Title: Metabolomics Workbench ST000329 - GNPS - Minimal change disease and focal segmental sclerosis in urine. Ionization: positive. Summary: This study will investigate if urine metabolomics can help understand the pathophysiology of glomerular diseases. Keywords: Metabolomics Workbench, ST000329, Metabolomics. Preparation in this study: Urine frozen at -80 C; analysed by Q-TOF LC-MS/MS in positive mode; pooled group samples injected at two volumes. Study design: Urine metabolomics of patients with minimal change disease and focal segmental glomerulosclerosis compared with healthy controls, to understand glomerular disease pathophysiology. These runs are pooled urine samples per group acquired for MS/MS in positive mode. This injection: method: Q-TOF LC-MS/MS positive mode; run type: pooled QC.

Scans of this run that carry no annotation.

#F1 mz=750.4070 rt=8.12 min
strong (>30%): 709.3726
medium (5-30%): 710.3837 216.9184 478.7868 219.1246 72.8798 709.5304 713.0483 711.0687
weak (<5%): 709.6483 196.8214 46.0238 228.9863 477.0348 492.7904 68.9666 695.0492 349.0580 546.8207 383.7398 592.7594 186.0710 710.8851 516.8461 624.9165 291.1197 433.0173 731.2294

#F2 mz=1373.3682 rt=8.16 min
strong (>30%): 447.1132 355.0698 429.0686 522.1458 223.0534 556.6443 431.0826 371.0900 504.1007
medium (5-30%): 503.1134 358.0623 445.1276 656.1300 297.0757 764.8147 644.3295 415.0217 357.0666 430.0755 644.3660 356.0744 958.1243 1168.3356 727.7677 209.2386 1160.0450 802.9263 442.2330

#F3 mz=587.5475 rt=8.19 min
strong (>30%): 587.5464
medium (5-30%): 57.0718 87.0380 261.8771
weak (<5%): 290.9477 93.0435 252.8649 358.8275 135.9186 140.1228 259.9473 171.8646 194.2050 263.0760 117.9761 234.2370 52.0508 525.8949

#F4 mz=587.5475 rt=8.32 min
strong (>30%): 587.5421
medium (5-30%): 184.2048 284.2581 226.9136 342.1766 507.8359 235.1278 136.1266 85.0980 242.8640 452.6918 382.8513 242.0410 476.2904 260.9799 386.2765 532.3715 324.1805 570.9237 307.8233 74.9293 122.9950

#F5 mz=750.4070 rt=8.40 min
strong (>30%): 709.3769
medium (5-30%): 675.4592 710.6191 76.9518 534.4531 504.0749 695.4385 710.3491 651.7207 455.9035 711.4592 713.9742 710.4700 240.0780 331.7006 636.8615 663.5307 709.5202 722.4442 482.7043 651.9240 658.2164 342.7126 400.1253 705.4721 739.7101 160.9072 81.9169

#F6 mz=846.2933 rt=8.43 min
strong (>30%): 221.0817 295.1004
medium (5-30%): 476.3037 147.0647 221.1268 295.1580 369.1288 296.0874 281.0545 156.8445 182.0501 754.5869 724.9056 687.5843 303.1514 778.6078 629.4832
weak (<5%): 42.9474 121.0402 80.9111 414.8770 606.2291 184.0786 323.7841 68.9520 357.0453 455.8171 148.8633

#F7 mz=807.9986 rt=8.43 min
strong (>30%): 807.9979 137.1356
medium (5-30%): 588.6039 578.8697 304.1650 590.3839 374.8566 575.8470 653.4329 759.9375 439.8444 249.7778 528.2956 515.2273 626.6835 572.1865 184.1012 677.8448 392.4412 166.0925 353.2923 164.0138 643.0676 462.2043 664.9838 308.3268 637.1375 251.1869

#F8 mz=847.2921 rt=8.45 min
strong (>30%): 221.0833 296.1056 370.1101 295.0995 184.0762 222.0852 369.1323
medium (5-30%): 281.0402 221.1614 812.6080 191.7712 73.0516 281.0751 746.3577 295.1494 784.3823 739.4368 654.2581 255.0758 275.9008 539.3773 670.8474 124.0482 436.4900 242.1566 369.1951 388.8762 469.5481

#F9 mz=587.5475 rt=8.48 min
strong (>30%): 587.5459
medium (5-30%): 121.0701 382.8579 454.1576 44.0506 453.2680 535.9286 382.9172 585.0925 271.8713 387.4398 439.6648 333.3563 327.1659 234.1524 502.6840 259.0974 184.9126 477.0554 560.7849 433.4359 223.0450 206.0109 559.8058 376.8953 369.1736 439.8335

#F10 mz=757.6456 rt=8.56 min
strong (>30%): 59.0633
medium (5-30%): 598.8806 85.1063 530.6223 700.6785 654.4100 142.0878 648.7698 717.4091 652.4383 335.9302 548.9989 105.1341 100.0412 614.1227 241.8171 718.7167 736.6443 58.8971 125.0781 111.0076
weak (<5%): 655.2045 666.0684 356.9151 442.2214 422.9398 633.1567 603.6611

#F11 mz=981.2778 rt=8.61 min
strong (>30%): 281.0451 429.0836 221.0814 355.0678 504.1087 430.0825 342.0068 295.1075 198.1525 718.5558 503.0992 222.0798 888.0493 207.0311
medium (5-30%): 508.8058 445.1239 357.0828 489.0577 416.0339 632.4617 182.8223 512.8631 415.0266 430.1760 599.5360 261.9133 503.1856 848.2783

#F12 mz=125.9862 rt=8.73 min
strong (>30%): 40.9703 84.0616 84.9615
medium (5-30%): 42.0308 42.0526 123.1409 110.8689 115.9755

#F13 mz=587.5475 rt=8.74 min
strong (>30%): 587.5532
medium (5-30%): 260.2786 461.3156 497.1137 110.8434 298.8892 298.0655 412.5003 480.7648 172.8374 298.3528 265.1224 430.3686 70.9314 428.0226 363.7411 477.7828 303.9951 177.7925 353.8345 406.2524 201.0365 124.9005 343.1277 392.8512 521.7543

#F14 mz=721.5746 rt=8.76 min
strong (>30%): 721.5716 397.2726
medium (5-30%): 59.0594 398.2900
weak (<5%): 347.2906 465.2204 398.3580 547.3648 397.3652 715.5012 272.7277 397.4528 608.2244 469.2657 196.9525 179.9802 653.7150 613.3831 397.7479 516.6888 290.2043 346.1242 451.8646 558.1046 534.7834 607.1235 580.6266 580.5267

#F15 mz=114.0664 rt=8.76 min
strong (>30%): 44.0494
medium (5-30%): 85.8679 87.2202 62.4406 60.1600 62.7852 109.7215 66.3678

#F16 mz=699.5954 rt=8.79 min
strong (>30%): 57.0704 105.0014 177.0231
medium (5-30%): 429.3035 71.0873 657.4074 141.1596 357.2774 338.2266 177.0564 445.2932 99.1189 73.0410 89.0055 121.9394 66.0873 250.8589 504.1938 221.2469 467.7903 76.8910 241.1207 619.1987 234.2398 160.9630 684.2134 375.1568 390.4178

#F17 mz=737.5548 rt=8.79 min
strong (>30%): 737.5599
medium (5-30%): 413.2551 202.1472 659.5869 437.3715 438.3652 54.8946 73.0320 604.5425 413.3123 356.0364 641.7995 280.9046 429.4497 715.2239 405.0542 636.4254 365.3201 730.4822
weak (<5%): 92.9825 376.0808 341.0662 551.1138 653.1570 264.2608 454.0769 397.2922 694.8777

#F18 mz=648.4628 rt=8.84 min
strong (>30%): 648.4625
medium (5-30%): 441.2805 236.2035 514.8658 173.1364 186.7925 361.8054 153.0416 629.6135 441.3543 639.1841 549.1741 638.0083 381.3564
weak (<5%): 629.3325 462.7483 43.9774 506.2586 198.2121 160.0414 183.9612 620.2153 481.1121 117.0244 188.1924 509.7791 328.8406 445.5378

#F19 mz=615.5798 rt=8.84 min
strong (>30%): 615.5828
weak (<5%): 133.1205 300.6888 373.3795 284.9921 412.6548 589.1704 314.9081 348.2865 171.9325 325.8371 515.8432 209.8214 577.3245 516.2062 540.9942 282.7661 126.9504

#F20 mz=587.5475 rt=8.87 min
strong (>30%): 587.5471
medium (5-30%): 192.9208 324.8951 442.1372 389.4773 534.1480 268.0128 229.0835
weak (<5%): 388.1937 475.1166 435.2693 450.4619 135.0828 205.1295 315.7446 416.7961 265.8245 238.2662 528.2039 324.9965 513.9159 252.2990

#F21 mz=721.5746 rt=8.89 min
strong (>30%): 721.5789 397.2723
medium (5-30%): 59.0590 405.7184
weak (<5%): 395.9954 520.8251 125.0329 397.8074 56.9468 399.1916 713.7673 223.2422 629.3761 578.7924 104.0093 496.0195 601.5187 516.5197 363.3583 192.8546 389.2960 396.2403 244.1363

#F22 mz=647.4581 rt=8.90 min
strong (>30%): 647.4613
medium (5-30%): 385.2189 441.3108 587.5331 591.3769 385.1581 244.9638 477.4697 595.3707
weak (<5%): 142.1614 303.2185 260.0316 336.7629 173.9570 459.2705 627.6336 480.3985 476.3405 523.7906 640.2305 291.3468 264.7658 361.1283

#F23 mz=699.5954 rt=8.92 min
strong (>30%): 97.0986 429.3078 71.0901 105.0086 127.1467
medium (5-30%): 81.0731 485.5485 312.2859 269.2918 111.1107 113.1346 656.4643 357.2734 440.3888 77.0019 181.0819 440.4475 398.3384 412.3409 429.3910 640.0389 313.2997 115.0430 471.3397 688.2171 228.1694 522.9229 180.8576

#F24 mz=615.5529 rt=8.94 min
strong (>30%): 85.0964
medium (5-30%): 107.9716 133.0900 255.1162 325.2046 293.9981 274.7198 611.1585 207.0993 544.3247 493.7466 367.9049 470.3285 197.1765 183.0663 358.1075 122.1204 515.1619 491.1037 491.2235 402.1512

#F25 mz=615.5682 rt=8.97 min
strong (>30%): 615.5750
medium (5-30%): 45.0308 298.2328
weak (<5%): 277.8595 366.9470 567.0314 318.9113 593.3742 552.0177 177.9878 499.4431 571.7218 445.0285 237.0705 485.3480 187.9167 312.2022 356.9585

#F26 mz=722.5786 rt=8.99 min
strong (>30%): 722.5740 248.2934 398.2627
medium (5-30%): 397.2780 398.3030 607.3918 472.8473 226.9396 110.1091 191.2390 112.9291 397.7416 653.6367 440.8343 65.9851 319.9234 397.3964 311.9588
weak (<5%): 567.1158 227.2079 327.2701 226.9792 630.0891 139.8717 609.6468 352.1678 370.9088 419.1924

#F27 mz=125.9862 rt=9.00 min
strong (>30%): 54.0363 68.0191 119.1209
medium (5-30%): 57.9531

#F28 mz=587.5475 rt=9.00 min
strong (>30%): 587.5474
medium (5-30%): 99.0442 60.0804 189.0910 324.2639 437.0897
weak (<5%): 232.1177 358.9864 99.0783 428.2735 237.2303 265.7219 193.7735 312.1827 529.2352 556.4453 158.9704 413.7531 422.7656 61.9921 227.0436 357.2308 274.3398 316.0411 548.1025

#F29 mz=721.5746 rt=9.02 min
strong (>30%): 721.5762 397.2722
medium (5-30%): 113.1285 347.2768 398.0601 253.9353
weak (<5%): 580.5235 367.9824 389.9791 375.1794 531.1249 252.0438 510.6026 398.2795 221.0248 345.7290 540.8699 247.1423 484.9794 699.5856 199.9141 482.5028 580.7647 685.3418 233.0635

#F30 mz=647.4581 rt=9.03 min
strong (>30%): 647.4533
medium (5-30%): 45.0331 347.1726 591.4666 482.0992 310.8462 591.4073
weak (<5%): 525.4559 102.0664 441.2926 644.3228 181.0427 364.9022 412.2814 597.2143 532.6481 156.9859 536.5265 228.1956 45.0644 169.2093 269.2726 599.2796 330.2378 564.7496 423.1762 175.1182
